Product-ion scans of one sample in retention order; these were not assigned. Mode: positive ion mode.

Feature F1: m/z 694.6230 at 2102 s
101.057 13
117.094 15
311.321 83
312.336 32
331.111 10
369.382 100
370.374 32
427.417 26
428.423 15
489.404 10
677.601 50
678.590 13
679.449 10
694.615 56

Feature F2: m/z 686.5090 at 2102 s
101.056 100
102.063 15
117.100 12
130.156 15
254.187 10
291.744 10
333.234 12
341.351 11
489.298 13
505.339 11
560.341 10
667.533 19
683.436 19
684.569 41

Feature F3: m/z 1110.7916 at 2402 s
158.965 9
294.937 4
430.913 100
431.920 6
566.888 30
702.867 23
703.868 4
838.840 55
839.837 7
974.808 6

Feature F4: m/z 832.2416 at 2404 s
281.049 21
285.013 23
299.056 58
300.062 19
355.065 100
356.076 37
357.056 35
359.023 21
415.034 18
503.110 35
504.107 24
505.103 12
577.125 13
578.122 17

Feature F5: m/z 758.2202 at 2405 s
281.052 34
299.063 100
300.058 26
352.895 25
355.059 14
359.028 26
429.085 61
430.080 16
430.903 23
431.083 13
503.104 82
504.115 38
505.107 35
758.224 94

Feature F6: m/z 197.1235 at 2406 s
91.049 33
94.038 53
95.041 29
97.063 74
98.042 31
107.051 100
109.068 40
115.050 72
123.039 29
124.044 29
141.136 33
151.108 35
168.078 33
197.125 51

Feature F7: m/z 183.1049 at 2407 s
65.088 11
95.081 19
103.053 33
107.043 9
109.105 100
113.056 19
115.045 37
125.040 19
141.048 19
167.064 12

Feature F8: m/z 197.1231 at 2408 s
91.047 67
95.083 27
97.022 32
105.068 100
106.066 21
107.062 56
108.009 21
109.067 51
110.032 61
115.043 35
117.066 33
121.063 36
122.065 27
139.036 21

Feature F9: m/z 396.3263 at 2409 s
125.842 18
126.954 14
186.028 10
211.128 13
269.095 21
293.115 17
297.237 15
309.149 13
357.134 19
363.279 16
363.422 15
375.009 20
394.289 15
396.328 100

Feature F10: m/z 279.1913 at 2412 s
96.042 10
98.073 8
112.053 11
114.084 11
115.912 1
121.041 10
121.845 3
135.094 7
149.066 10
167.031 8
187.141 4
261.092 5
277.173 9
279.188 100

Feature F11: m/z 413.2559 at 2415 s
142.944 34
275.139 35
287.147 35
296.910 12
300.900 56
301.130 100
301.710 26
302.149 66
342.157 28
358.813 12
373.981 16
374.076 17
385.996 22
411.111 30

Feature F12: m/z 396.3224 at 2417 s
95.071 56
98.021 25
105.093 66
107.083 50
119.077 34
261.000 51
285.087 57
288.045 25
295.005 40
345.291 50
357.066 56
375.905 40
394.298 53
396.326 100

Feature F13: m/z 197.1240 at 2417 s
91.048 100
95.086 40
97.025 45
98.054 49
105.065 87
107.045 65
108.063 39
109.071 32
111.046 61
113.045 32
121.063 72
123.081 35
167.066 46
168.074 41

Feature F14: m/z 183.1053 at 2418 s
91.061 66
94.031 27
95.085 95
103.057 27
105.068 44
109.099 32
110.101 35
111.052 61
113.059 88
115.043 31
121.057 100
127.109 25
129.067 29
138.999 25

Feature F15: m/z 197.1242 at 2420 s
91.051 75
94.037 26
95.052 47
97.026 100
99.008 20
103.053 48
105.069 57
107.048 88
111.071 39
113.070 22
115.049 66
155.065 24
168.083 38
169.129 25

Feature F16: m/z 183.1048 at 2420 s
91.046 42
92.043 23
94.033 21
95.045 20
96.093 26
97.027 54
102.040 29
103.053 19
107.055 33
109.100 100
111.041 49
112.109 24
113.055 95
121.027 33

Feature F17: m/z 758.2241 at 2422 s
281.054 27
285.006 17
299.063 70
300.062 22
301.065 12
355.062 12
359.028 38
429.084 61
430.098 21
503.104 100
504.098 29
505.097 16
507.116 11
758.222 81

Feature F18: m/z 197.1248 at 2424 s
91.045 17
97.024 46
98.053 21
99.049 16
103.054 24
105.065 100
107.061 21
109.061 36
111.049 17
115.047 25
121.061 23
123.109 18
124.100 17
168.082 14

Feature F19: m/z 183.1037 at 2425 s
91.048 22
92.054 19
94.063 19
98.031 18
106.072 17
109.097 100
110.120 28
111.047 17
113.054 54
115.056 38
116.968 20
119.078 23
135.050 27
183.104 51

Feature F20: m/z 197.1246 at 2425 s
97.024 61
98.052 26
99.040 34
103.055 37
105.067 100
107.049 63
108.060 24
111.053 24
121.062 24
123.073 25
127.070 29
139.035 25
168.076 29
197.122 70

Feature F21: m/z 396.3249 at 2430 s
98.093 46
101.993 58
152.999 49
276.160 61
287.272 32
315.137 45
331.096 31
339.032 19
342.103 65
356.059 44
357.101 40
382.311 46
393.285 31
394.288 100

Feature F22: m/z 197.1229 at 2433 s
91.052 79
95.045 45
97.025 74
105.080 39
107.049 71
109.068 54
111.042 100
113.058 32
115.057 39
117.064 39
123.109 50
124.109 54
168.080 38
197.119 97

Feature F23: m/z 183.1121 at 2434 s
95.073 32
97.022 100
97.071 28
97.964 29
99.043 35
107.047 33
109.098 39
110.113 27
111.072 27
113.091 53
124.043 32
139.037 46
140.098 39
168.070 56

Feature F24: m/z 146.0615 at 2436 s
90.047 31
104.057 31
111.038 36
112.021 33
113.034 100
114.032 53
144.136 22

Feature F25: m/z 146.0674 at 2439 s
86.057 7
91.067 35
92.051 100
103.035 47
104.050 41
114.031 12
126.042 39

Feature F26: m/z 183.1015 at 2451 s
91.047 70
95.075 25
99.038 27
107.054 35
109.092 100
110.002 25
111.045 58
113.051 51
114.057 32
117.979 26
118.911 29
122.074 44
154.065 27
183.104 58

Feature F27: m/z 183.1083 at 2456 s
79.031 16
80.044 13
89.033 17
95.056 13
97.031 27
98.025 19
104.056 13
106.066 20
107.061 26
109.098 100
113.062 30
115.035 15
121.061 15
150.915 14

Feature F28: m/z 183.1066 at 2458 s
92.053 33
95.042 84
97.027 74
97.966 55
101.026 28
104.061 43
107.051 90
109.100 100
111.043 83
114.065 30
128.048 30
137.095 32
139.039 29
154.080 31

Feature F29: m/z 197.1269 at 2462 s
93.063 23
94.041 22
97.024 42
98.058 30
98.991 20
103.052 21
105.074 42
107.046 100
109.081 27
111.043 60
115.071 22
123.070 20
139.026 20
197.124 41

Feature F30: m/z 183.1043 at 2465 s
91.050 68
94.035 35
95.050 44
103.052 35
107.062 100
112.130 39
113.066 41
117.070 34
119.045 36
126.036 43
137.110 41
139.081 52
154.062 39
183.101 61

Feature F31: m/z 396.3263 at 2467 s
98.052 67
102.036 68
103.067 58
113.045 46
126.116 37
261.079 39
270.018 100
284.079 41
285.971 39
290.075 49
296.019 36
342.065 42
360.151 49
388.802 37

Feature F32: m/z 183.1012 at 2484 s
97.037 35
99.043 34
103.058 32
105.065 32
107.083 33
109.106 100
111.041 32
113.051 40
113.962 44
116.975 36
121.070 31
129.063 28
131.970 32
154.057 37

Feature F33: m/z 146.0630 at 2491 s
91.040 34
113.026 100
114.037 31
118.066 48
119.967 25
129.061 32
144.085 35

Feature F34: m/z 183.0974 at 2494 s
95.072 41
97.022 32
98.031 20
99.044 18
100.071 19
103.901 16
107.082 15
109.096 100
111.064 27
113.055 39
115.051 18
117.071 21
122.059 20
126.022 20

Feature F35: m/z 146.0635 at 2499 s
91.050 39
113.030 100
113.107 5
114.013 32

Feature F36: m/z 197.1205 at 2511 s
91.052 29
97.026 81
99.046 25
105.071 41
107.050 100
108.059 32
109.069 50
111.057 24
113.061 45
121.063 25
123.110 28
151.097 26
167.067 45
197.119 42

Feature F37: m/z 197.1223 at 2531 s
91.045 41
96.087 29
97.026 46
98.057 71
99.045 40
103.055 36
105.071 100
107.050 73
109.072 28
111.044 69
113.055 53
116.096 31
123.114 99
146.083 35

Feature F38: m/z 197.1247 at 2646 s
91.047 56
94.041 34
95.071 35
97.028 30
98.056 100
103.059 35
105.030 30
107.065 45
109.079 37
111.063 58
113.059 34
124.112 62
127.082 44
154.069 60

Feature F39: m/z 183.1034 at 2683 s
93.962 18
95.038 17
97.972 28
99.045 34
107.043 100
109.075 35
110.057 27
112.027 19
113.090 34
115.049 55
121.065 30
122.070 18
127.036 25
128.077 28

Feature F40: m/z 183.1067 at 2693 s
91.065 27
96.074 34
97.024 36
97.072 23
97.965 100
104.047 24
105.066 25
107.051 55
109.062 62
111.064 27
115.042 40
125.059 26
141.022 27
183.104 88

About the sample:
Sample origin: Bacteria (unidentified marine isolate)
Acquired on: micrOTOF-Q II
Preparation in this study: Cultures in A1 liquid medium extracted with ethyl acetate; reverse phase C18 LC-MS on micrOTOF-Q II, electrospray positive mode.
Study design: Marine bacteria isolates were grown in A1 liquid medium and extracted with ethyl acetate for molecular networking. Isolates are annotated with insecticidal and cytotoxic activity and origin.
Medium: A1 liquid medium
Extract: ethyl acetate
Method: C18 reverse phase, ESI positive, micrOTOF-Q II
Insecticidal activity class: C
Material: bacterial culture extract
Dataset: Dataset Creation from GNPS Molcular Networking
